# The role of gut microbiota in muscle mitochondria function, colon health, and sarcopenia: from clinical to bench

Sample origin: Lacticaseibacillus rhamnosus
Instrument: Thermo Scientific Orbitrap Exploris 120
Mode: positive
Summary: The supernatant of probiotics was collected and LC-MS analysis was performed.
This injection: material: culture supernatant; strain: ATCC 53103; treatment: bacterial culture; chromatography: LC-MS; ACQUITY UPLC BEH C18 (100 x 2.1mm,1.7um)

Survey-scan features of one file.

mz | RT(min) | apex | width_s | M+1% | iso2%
706.5 | 0.31 | 1.7e7 | 3 | - | -
673.0 | 0.31 | 1.7e7 | 3 | 37 | -
728.5 | 0.31 | 1.5e7 | 4 | - | -
716.0 | 0.31 | 1.5e7 | 2 | - | -
694.9 | 0.31 | 1.3e7 | 3 | - | -
629.5 | 0.31 | 1.2e7 | 4 | - | -
680.5 | 0.31 | 1.2e7 | 3 | 34 | -
1136.9 | 0.31 | 1.1e7 | 3 | 52 | -
644.5 | 0.31 | 9.7e6 | 4 | - | -
729.0 | 0.31 | 9.2e6 | 3 | - | -
607.5 | 0.31 | 8.5e6 | 3 | - | -
774.6 | 0.32 | 9.5e6 | 4 | - | -
825.5 | 0.32 | 8.5e6 | 5 | - | -
892.6 | 0.33 | 4.3e7 | 3 | 52 | -
645.1 | 0.33 | 3.5e7 | 4 | 22 | -
958.7 | 0.33 | 3.4e7 | 4 | 61 | -
553.4 | 0.33 | 3.2e7 | 3 | - | -
575.4 | 0.33 | 3.0e7 | 3 | - | -
597.4 | 0.33 | 2.7e7 | 3 | 35 | 23
739.0 | 0.33 | 2.6e7 | 3 | 18 | -
601.4 | 0.33 | 2.2e7 | 3 | 16 | -
689.5 | 0.33 | 2.1e7 | 3 | - | -
531.9 | 0.33 | 2.1e7 | 2 | - | -
597.9 | 0.33 | 1.6e7 | 3 | - | -
533.4 | 0.33 | 1.4e7 | 2 | - | -
923.6 | 0.33 | 1.2e7 | 5 | 36 | -
511.4 | 0.33 | 1.2e7 | 4 | - | -
912.6 | 0.33 | 1.2e7 | 5 | - | -
868.6 | 0.33 | 1.2e7 | 5 | - | -
956.7 | 0.33 | 1.1e7 | 4 | - | -
957.7 | 0.33 | 1.1e7 | 4 | - | -
967.7 | 0.33 | 1.1e7 | 4 | 44 | -
586.4 | 0.33 | 1.1e7 | 3 | 54 | -
1001.7 | 0.33 | 1.0e7 | 4 | - | -
922.6 | 0.33 | 9.4e6 | 5 | - | -
879.6 | 0.33 | 9.3e6 | 3 | 26 | -
1011.2 | 0.33 | 9.2e6 | 3 | - | -
571.7 | 0.33 | 8.3e6 | 3 | - | -
804.5 | 0.34 | 6.3e7 | 3 | 38 | -
848.6 | 0.34 | 6.0e7 | 3 | 50 | -
